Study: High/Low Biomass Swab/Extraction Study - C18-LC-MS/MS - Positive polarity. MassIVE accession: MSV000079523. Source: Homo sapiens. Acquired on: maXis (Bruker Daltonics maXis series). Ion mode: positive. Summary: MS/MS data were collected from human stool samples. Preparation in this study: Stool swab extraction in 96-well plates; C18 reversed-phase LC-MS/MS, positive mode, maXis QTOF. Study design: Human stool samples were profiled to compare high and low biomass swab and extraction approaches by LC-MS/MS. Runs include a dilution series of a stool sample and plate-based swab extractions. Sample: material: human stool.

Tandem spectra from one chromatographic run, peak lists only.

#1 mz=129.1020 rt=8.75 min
mz,intensity
128.081,36
128.118,19
129.069,22
129.103,100

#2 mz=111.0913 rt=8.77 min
mz,intensity
97.010,26
111.091,100

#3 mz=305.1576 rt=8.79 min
mz,intensity
132.056,13
162.902,12
184.898,20
207.123,20
217.147,14
239.091,13
253.053,15
264.153,14
303.198,13
305.157,100

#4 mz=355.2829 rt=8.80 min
mz,intensity
97.097,18
131.092,18
162.999,15
174.102,17
268.110,15
295.138,20
311.304,15
324.121,15
353.360,67
355.283,100

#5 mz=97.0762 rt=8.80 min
mz,intensity
81.257,4
88.003,58
97.075,100

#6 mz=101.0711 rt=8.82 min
mz,intensity
88.998,18
101.071,100

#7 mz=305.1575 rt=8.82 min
mz,intensity
96.093,22
131.865,19
132.986,16
133.999,18
161.015,15
260.036,15
262.121,20
302.181,19
303.148,18
305.157,100

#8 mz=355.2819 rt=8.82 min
mz,intensity
151.091,31
212.090,33
230.084,31
269.877,33
293.272,33
299.082,42
331.313,33
353.216,40
353.347,38
355.281,100

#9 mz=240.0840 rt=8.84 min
mz,intensity
87.042,47
133.089,57
155.057,47
158.082,57
160.090,51
163.074,76
172.098,85
173.098,47
216.029,47
240.086,100

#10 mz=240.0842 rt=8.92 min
mz,intensity
112.075,25
133.034,19
151.111,20
158.081,36
158.102,32
163.076,20
172.098,84
177.108,23
186.221,39
240.084,100

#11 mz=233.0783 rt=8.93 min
mz,intensity
87.046,30
111.054,11
130.088,16
153.080,14
159.987,11
172.096,21
172.127,15
173.100,12
186.892,14
233.078,100

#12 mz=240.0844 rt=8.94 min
mz,intensity
87.043,34
105.030,23
158.087,23
164.079,20
171.095,22
172.097,100
183.122,20
188.177,25
200.135,19
240.082,70

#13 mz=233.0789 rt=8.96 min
mz,intensity
124.090,15
130.084,16
136.113,19
172.097,100
173.103,21
185.892,25
188.087,19
190.116,20
190.900,17
233.081,93

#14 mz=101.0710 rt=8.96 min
mz,intensity
88.020,25
101.072,100

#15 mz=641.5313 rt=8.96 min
mz,intensity
252.895,9
269.111,9
298.293,8
325.745,10
346.168,11
570.228,10
637.969,8
639.528,9
639.944,8
641.532,100

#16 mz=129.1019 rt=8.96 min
mz,intensity
85.973,7
129.103,100

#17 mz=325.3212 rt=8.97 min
mz,intensity
90.979,29
120.989,31
167.078,21
171.957,38
172.098,21
173.093,27
173.133,29
183.047,23
211.174,24
325.320,100

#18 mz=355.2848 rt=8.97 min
mz,intensity
124.092,15
155.178,15
229.039,22
271.117,24
289.157,16
313.300,18
320.253,16
343.252,17
353.087,19
355.281,100

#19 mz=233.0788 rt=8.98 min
mz,intensity
87.042,30
104.007,18
110.097,18
124.090,21
150.095,20
163.126,18
172.097,88
190.124,24
229.883,30
233.079,100

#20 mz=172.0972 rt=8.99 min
mz,intensity
87.044,94
111.053,23
127.143,23
129.067,100
132.100,79
135.853,94

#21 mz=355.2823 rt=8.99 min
mz,intensity
151.121,28
154.120,25
172.097,57
211.932,26
217.086,25
226.960,29
282.278,27
283.177,26
353.359,95
355.283,100

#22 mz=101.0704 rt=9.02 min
mz,intensity
101.072,100
101.089,22
101.561,3

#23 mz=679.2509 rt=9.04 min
mz,intensity
261.111,16
337.107,51
338.110,20
339.102,8
365.136,100
366.144,28
367.149,9
602.403,6
677.513,11
677.593,6

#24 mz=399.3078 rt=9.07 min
mz,intensity
80.948,20
165.016,28
172.096,20
175.040,24
191.000,21
231.069,22
301.132,21
337.355,20
343.224,21
399.312,100

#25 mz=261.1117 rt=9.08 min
mz,intensity
142.078,74
149.012,74
158.079,76
176.144,69
185.118,79
200.127,100
203.054,82
209.125,85
218.153,91
234.000,69

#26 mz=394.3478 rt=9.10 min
mz,intensity
170.202,13
172.101,11
211.182,12
281.177,15
322.247,21
337.104,15
378.364,14
392.360,14
392.400,13
394.347,100

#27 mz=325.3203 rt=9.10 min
mz,intensity
90.975,26
158.965,64
160.020,29
176.112,28
199.191,30
202.131,26
259.092,37
266.027,27
279.107,32
325.322,100

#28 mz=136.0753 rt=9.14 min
mz,intensity
110.066,35
113.090,34
117.960,15
120.042,32
133.898,9
136.074,100

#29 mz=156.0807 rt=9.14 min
mz,intensity
98.060,14
135.152,2
156.080,100

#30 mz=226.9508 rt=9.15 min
mz,intensity
90.977,84
114.098,58
130.090,43
151.116,51
158.962,100
159.096,59
183.100,45
187.120,49
194.100,51
202.989,49

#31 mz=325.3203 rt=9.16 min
mz,intensity
90.975,68
156.140,33
185.162,34
186.110,41
188.149,56
200.118,36
201.067,34
234.061,46
267.092,43
325.322,100

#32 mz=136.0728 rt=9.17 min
mz,intensity
94.900,22
96.068,26
120.081,29
136.075,100

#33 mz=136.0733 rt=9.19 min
mz,intensity
96.068,15
136.076,100

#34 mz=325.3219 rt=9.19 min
mz,intensity
90.977,77
97.101,76
120.985,77
140.148,76
158.961,100
213.128,92
242.139,70
265.140,75
267.144,63
268.191,92

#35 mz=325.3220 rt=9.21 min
mz,intensity
80.953,48
90.977,53
101.073,29
150.101,31
158.969,31
190.903,28
238.109,29
298.921,33
323.153,34
325.320,100

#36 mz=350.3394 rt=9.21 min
mz,intensity
152.100,88
183.211,96
207.091,100
209.110,81
214.131,85
227.184,83
231.919,83
266.190,88
268.221,78
333.190,96

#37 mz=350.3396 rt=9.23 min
mz,intensity
103.869,15
108.089,14
109.104,16
167.111,15
172.093,14
304.092,16
333.306,14
334.308,15
348.141,19
350.340,100

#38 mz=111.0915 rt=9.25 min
mz,intensity
106.015,21
111.091,100

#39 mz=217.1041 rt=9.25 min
mz,intensity
97.033,13
101.059,24
146.099,11
158.085,11
162.084,10
172.098,12
175.098,10
177.108,12
202.094,19
217.105,100

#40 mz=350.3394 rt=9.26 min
mz,intensity
110.063,23
112.113,21
123.120,24
216.924,17
265.259,17
291.270,19
305.008,18
321.320,18
333.307,17
350.342,100

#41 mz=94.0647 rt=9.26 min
mz,intensity
94.066,100

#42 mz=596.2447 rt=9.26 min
mz,intensity
90.975,17
151.096,18
154.073,20
173.153,21
224.077,17
254.102,43
337.101,22
365.137,100
366.137,53
594.426,21

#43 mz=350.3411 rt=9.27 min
mz,intensity
96.058,16
98.115,17
99.112,16
235.203,16
272.080,15
281.177,17
282.037,17
304.314,16
321.310,15
350.341,100

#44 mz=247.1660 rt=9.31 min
mz,intensity
124.088,100
135.096,30
168.069,27
172.099,35
186.119,38
190.985,25
218.132,22
224.006,26
229.171,31
247.163,49

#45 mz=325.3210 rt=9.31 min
mz,intensity
90.975,47
113.071,31
158.963,59
190.895,30
215.112,28
267.274,28
281.997,34
284.212,28
308.305,27
325.322,100

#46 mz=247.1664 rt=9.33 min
mz,intensity
120.013,22
124.087,100
136.085,24
172.101,24
173.098,24
176.125,23
186.110,27
207.119,21
231.108,21
247.165,62

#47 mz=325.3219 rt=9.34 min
mz,intensity
119.061,45
123.120,49
125.135,45
158.965,100
158.983,59
161.078,48
201.078,50
240.033,42
282.986,45
325.320,100

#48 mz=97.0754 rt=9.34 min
mz,intensity
96.055,25
97.009,14
97.076,100

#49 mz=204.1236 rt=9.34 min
mz,intensity
122.080,62
126.096,72
133.973,100
142.125,94
146.982,57
147.052,67
147.115,77
160.000,60
162.096,90
188.106,57

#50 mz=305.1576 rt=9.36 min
mz,intensity
80.949,10
204.112,12
215.002,11
242.978,10
246.137,12
249.128,12
262.176,13
263.127,10
278.118,11
305.159,100

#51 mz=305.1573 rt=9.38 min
mz,intensity
90.977,10
125.095,12
164.903,10
184.981,8
186.113,10
221.073,10
249.147,13
264.166,9
303.134,9
305.157,100

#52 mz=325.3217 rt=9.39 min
mz,intensity
90.976,83
95.053,86
155.176,87
158.962,95
172.097,76
174.065,74
265.153,100
282.161,76
285.289,68
307.165,72

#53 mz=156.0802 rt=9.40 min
mz,intensity
97.938,21
110.964,15
111.088,10
114.130,15
115.962,14
122.087,13
138.978,14
141.127,1
156.080,100

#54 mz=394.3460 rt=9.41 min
mz,intensity
107.969,20
116.971,11
119.076,10
254.101,13
337.108,11
338.100,21
350.342,11
392.323,12
392.356,14
394.346,100

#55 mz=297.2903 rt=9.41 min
mz,intensity
90.979,96
99.118,60
156.083,63
163.000,62
182.893,69
184.888,100
192.100,69
202.912,61
225.037,56
254.291,64

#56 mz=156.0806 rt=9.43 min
mz,intensity
85.068,9
87.043,10
97.078,11
114.041,14
114.092,7
156.080,100

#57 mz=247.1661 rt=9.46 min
mz,intensity
80.947,29
107.971,27
124.084,64
125.080,29
148.081,30
172.093,28
186.120,100
190.115,30
205.074,28
206.045,29

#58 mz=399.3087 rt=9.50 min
mz,intensity
90.973,14
162.102,17
172.096,14
194.084,16
195.967,13
280.112,14
341.102,15
354.812,13
397.332,21
399.307,100

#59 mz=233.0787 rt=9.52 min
mz,intensity
86.063,40
87.046,45
117.958,48
172.095,76
175.124,58
176.095,44
190.905,99
191.115,33
216.105,32
233.082,100

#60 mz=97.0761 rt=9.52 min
mz,intensity
95.937,23
96.052,44
97.037,63
97.076,100

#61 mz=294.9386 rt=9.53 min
mz,intensity
86.060,35
90.977,100
137.063,31
140.061,41
153.055,39
158.967,71
226.953,59
227.160,37
254.171,32
279.144,48

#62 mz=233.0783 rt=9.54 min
mz,intensity
87.043,55
130.083,30
147.093,32
152.046,30
158.084,36
172.093,52
173.097,38
190.113,38
190.925,31
233.078,100

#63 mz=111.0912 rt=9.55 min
mz,intensity
95.070,17
111.090,100

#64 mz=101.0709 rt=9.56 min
mz,intensity
84.934,4
97.029,15
101.071,100

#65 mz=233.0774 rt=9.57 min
mz,intensity
87.041,16
96.923,19
124.088,18
151.086,18
172.100,20
175.097,16
186.894,19
190.903,44
191.125,21
233.077,100

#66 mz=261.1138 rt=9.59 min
mz,intensity
90.975,38
113.094,36
151.109,48
186.112,100
201.121,44
203.062,42
219.085,54
241.279,33
243.130,50
243.238,36

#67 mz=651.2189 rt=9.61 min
mz,intensity
157.131,5
162.989,4
293.770,4
334.127,6
337.107,100
338.109,17
352.944,5
505.237,5
649.201,6
649.399,5

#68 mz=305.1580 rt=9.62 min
mz,intensity
82.023,8
90.981,8
175.026,9
184.886,8
245.108,9
258.730,9
264.033,8
289.157,11
303.136,9
305.155,100

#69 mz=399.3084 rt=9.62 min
mz,intensity
163.004,11
186.129,12
190.898,11
197.061,12
254.095,19
326.158,10
397.186,10
397.222,10
397.330,19
399.303,100

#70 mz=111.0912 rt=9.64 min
mz,intensity
110.070,35
110.095,17
110.849,3
111.061,20
111.092,100

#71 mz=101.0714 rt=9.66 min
mz,intensity
89.735,3
101.072,100

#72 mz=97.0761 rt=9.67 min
mz,intensity
81.146,18
97.076,100

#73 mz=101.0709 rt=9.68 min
mz,intensity
84.046,28
101.071,100

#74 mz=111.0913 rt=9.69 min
mz,intensity
110.069,29
111.060,25
111.069,16
111.091,100

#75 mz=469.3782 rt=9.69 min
mz,intensity
80.976,11
129.103,11
230.136,11
243.294,10
254.095,11
287.171,25
314.699,11
440.310,13
467.364,11
469.379,100

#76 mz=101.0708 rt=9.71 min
mz,intensity
88.026,25
101.071,100

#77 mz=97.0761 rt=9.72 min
mz,intensity
96.044,21
97.076,100
97.131,9

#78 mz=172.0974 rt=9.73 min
mz,intensity
87.055,57
94.908,56
97.105,100
141.813,93
153.085,87
156.096,90
172.097,36

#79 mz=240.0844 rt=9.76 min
mz,intensity
87.046,46
110.082,22
133.087,17
140.101,21
141.103,17
158.082,33
168.061,25
172.096,100
197.106,31
240.081,73

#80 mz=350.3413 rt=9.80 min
mz,intensity
90.976,22
109.101,24
151.097,35
162.994,23
167.142,25
220.825,21
308.327,22
310.369,26
333.301,22
350.344,100

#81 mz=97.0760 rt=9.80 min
mz,intensity
96.042,27
97.077,100

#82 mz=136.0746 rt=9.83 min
mz,intensity
94.082,24
109.075,21
136.076,100

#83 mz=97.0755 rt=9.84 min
mz,intensity
97.075,100

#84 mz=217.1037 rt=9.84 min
mz,intensity
80.950,22
90.978,12
109.081,15
121.009,15
144.104,12
148.936,12
174.094,13
175.103,15
201.118,11
217.104,100

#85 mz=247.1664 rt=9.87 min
mz,intensity
87.047,25
101.061,19
124.087,100
125.084,20
148.089,20
169.107,25
172.097,24
204.126,24
217.095,25
247.167,58

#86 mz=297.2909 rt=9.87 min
mz,intensity
155.087,15
184.889,17
196.117,16
206.034,15
212.140,16
252.875,14
254.139,17
257.243,15
283.181,16
297.292,100

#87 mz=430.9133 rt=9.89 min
mz,intensity
87.040,19
90.977,41
137.166,21
154.110,18
158.962,30
226.951,100
259.264,20
362.926,23
429.215,18
429.315,31

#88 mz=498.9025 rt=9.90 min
mz,intensity
158.964,54
163.004,19
226.952,100
232.125,19
234.128,21
269.123,23
314.977,19
328.096,21
337.099,27
465.371,20

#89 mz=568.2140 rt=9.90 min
mz,intensity
123.093,30
124.089,59
158.965,45
226.815,28
226.953,96
254.097,28
294.932,26
337.102,100
362.925,69
430.914,48

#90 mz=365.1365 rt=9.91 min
mz,intensity
87.103,3
90.977,3
137.128,3
158.965,5
184.890,4
226.953,13
227.951,5
230.990,3
254.104,3
365.136,100

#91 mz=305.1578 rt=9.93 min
mz,intensity
110.099,18
140.089,20
176.067,18
207.128,15
212.233,17
220.751,18
237.101,14
248.140,13
249.138,16
305.159,100

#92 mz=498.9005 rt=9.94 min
mz,intensity
90.977,15
132.025,14
158.965,43
226.953,100
226.990,12
228.960,10
254.098,11
294.939,14
362.930,36
430.920,11

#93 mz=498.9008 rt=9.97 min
mz,intensity
89.064,48
90.976,51
158.965,42
171.955,49
172.116,48
232.134,45
242.934,47
261.160,42
266.141,66
365.139,100

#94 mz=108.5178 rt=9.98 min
mz,intensity
77.998,16
86.006,18
87.004,36
89.008,17
90.950,20
96.010,17
97.011,12
97.949,15
97.993,16
98.014,100

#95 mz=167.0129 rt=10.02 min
mz,intensity
84.960,100
102.969,7
124.086,10
125.987,80
129.019,6
143.997,73
145.000,8
153.006,5
162.009,13
163.011,4
